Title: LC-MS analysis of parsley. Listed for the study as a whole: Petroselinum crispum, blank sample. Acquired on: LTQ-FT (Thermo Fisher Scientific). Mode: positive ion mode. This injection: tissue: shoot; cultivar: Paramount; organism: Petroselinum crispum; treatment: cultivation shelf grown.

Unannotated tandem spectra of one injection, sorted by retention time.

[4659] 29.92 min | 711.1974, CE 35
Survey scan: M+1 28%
m=273.292 i=0.32; m=365.128 i=0.23; m=401.283 i=0.36; m=438.935 i=0.23; m=446.011 i=0.24; m=534.242 i=0.29; m=548.695 i=0.68; m=572.508 i=0.32; m=622.737 i=0.25; m=645.234 i=0.27; m=667.158 i=0.42; m=688.982 i=0.59; m=692.403 i=1.00; m=693.322 i=0.47.

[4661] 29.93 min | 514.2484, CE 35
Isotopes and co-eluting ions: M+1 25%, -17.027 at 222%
m=220.178 i=0.18; m=248.281 i=0.25; m=266.297 i=0.36; m=267.255 i=0.28; m=321.183 i=0.15; m=338.388 i=0.15; m=339.359 i=0.32; m=351.312 i=0.18; m=381.314 i=0.15; m=399.670 i=0.49; m=407.330 i=0.14; m=478.416 i=0.38; m=496.017 i=1.00; m=505.313 i=0.18.

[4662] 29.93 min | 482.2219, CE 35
m=170.845 i=0.15; m=234.150 i=0.35; m=319.156 i=0.21; m=320.014 i=0.17; m=331.864 i=0.31; m=332.843 i=0.27; m=352.116 i=0.21; m=377.704 i=0.11; m=436.195 i=0.14; m=463.157 i=0.24; m=464.232 i=1.00; m=465.018 i=0.16; m=472.809 i=0.16; m=473.413 i=0.12.

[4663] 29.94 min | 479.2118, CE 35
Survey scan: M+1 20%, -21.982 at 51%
m=166.931 i=0.11; m=257.042 i=0.10; m=262.764 i=0.13; m=281.128 i=0.26; m=299.034 i=0.33; m=303.141 i=0.10; m=314.108 i=0.10; m=317.183 i=0.71; m=347.305 i=0.24; m=349.059 i=0.10; m=359.361 i=0.12; m=435.340 i=0.28; m=443.251 i=0.16; m=461.248 i=1.00.

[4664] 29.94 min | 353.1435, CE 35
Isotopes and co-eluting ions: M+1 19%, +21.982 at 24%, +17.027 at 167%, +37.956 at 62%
m=203.079 i=0.23; m=248.987 i=0.08; m=261.267 i=0.08; m=293.157 i=0.12; m=305.072 i=0.07; m=306.160 i=0.08; m=316.106 i=0.07; m=317.161 i=0.43; m=320.258 i=0.09; m=334.399 i=0.35; m=335.158 i=1.00; m=336.155 i=0.21; m=343.846 i=0.24; m=344.791 i=0.08.

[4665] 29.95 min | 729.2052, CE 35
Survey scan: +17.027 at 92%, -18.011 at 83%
m=347.018 i=0.21; m=365.084 i=0.47; m=401.271 i=0.28; m=419.233 i=0.24; m=465.934 i=0.19; m=523.075 i=0.18; m=565.799 i=0.16; m=567.118 i=1.00; m=596.015 i=0.30; m=609.079 i=0.23; m=638.288 i=0.17; m=649.664 i=0.18; m=696.572 i=0.15; m=710.445 i=0.27.

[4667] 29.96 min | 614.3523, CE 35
m=347.038 i=0.27; m=363.218 i=0.19; m=378.148 i=0.30; m=379.339 i=0.15; m=406.140 i=0.39; m=434.135 i=0.15; m=452.279 i=0.56; m=481.999 i=0.37; m=485.222 i=0.26; m=540.711 i=0.16; m=560.565 i=0.18; m=576.937 i=0.24; m=588.491 i=0.46; m=596.434 i=1.00.

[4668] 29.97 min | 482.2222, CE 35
m=152.953 i=0.08; m=170.995 i=0.20; m=234.215 i=0.16; m=308.252 i=0.23; m=319.327 i=0.15; m=320.255 i=0.15; m=331.335 i=0.13; m=332.145 i=0.17; m=332.881 i=0.47; m=352.134 i=0.46; m=360.836 i=0.10; m=391.690 i=0.11; m=438.231 i=0.08; m=464.400 i=1.00.

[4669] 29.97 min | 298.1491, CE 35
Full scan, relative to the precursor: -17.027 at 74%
m=101.069 i=0.02; m=118.940 i=0.14; m=136.086 i=0.18; m=163.001 i=0.05; m=213.211 i=0.04; m=221.972 i=0.02; m=252.141 i=0.05; m=261.124 i=0.03; m=267.991 i=0.02; m=269.712 i=0.07; m=274.713 i=0.03; m=279.250 i=0.06; m=280.269 i=0.36; m=280.992 i=1.00.

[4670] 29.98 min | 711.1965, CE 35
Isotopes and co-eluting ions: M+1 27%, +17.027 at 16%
m=308.169 i=0.73; m=365.206 i=0.35; m=389.470 i=0.32; m=401.189 i=0.32; m=536.031 i=0.38; m=567.539 i=0.47; m=578.517 i=0.33; m=605.594 i=0.39; m=615.564 i=0.56; m=672.325 i=1.00; m=688.495 i=0.32; m=691.832 i=0.37; m=692.732 i=0.85; m=693.604 i=0.33.

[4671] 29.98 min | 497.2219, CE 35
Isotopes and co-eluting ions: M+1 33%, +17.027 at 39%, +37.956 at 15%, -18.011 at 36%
m=277.092 i=0.14; m=312.358 i=0.19; m=324.104 i=0.18; m=336.069 i=0.23; m=342.269 i=0.56; m=378.194 i=0.16; m=414.978 i=0.13; m=438.148 i=0.17; m=441.071 i=0.14; m=448.987 i=0.13; m=452.344 i=0.17; m=467.736 i=0.13; m=480.219 i=1.00; m=481.192 i=0.72.

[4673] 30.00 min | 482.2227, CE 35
m=153.098 i=0.21; m=170.909 i=0.11; m=319.048 i=0.20; m=320.334 i=0.26; m=331.979 i=0.11; m=332.818 i=0.23; m=335.278 i=0.16; m=341.915 i=0.11; m=352.134 i=0.47; m=436.243 i=0.16; m=446.475 i=0.12; m=463.336 i=0.22; m=464.246 i=1.00; m=473.225 i=0.10.
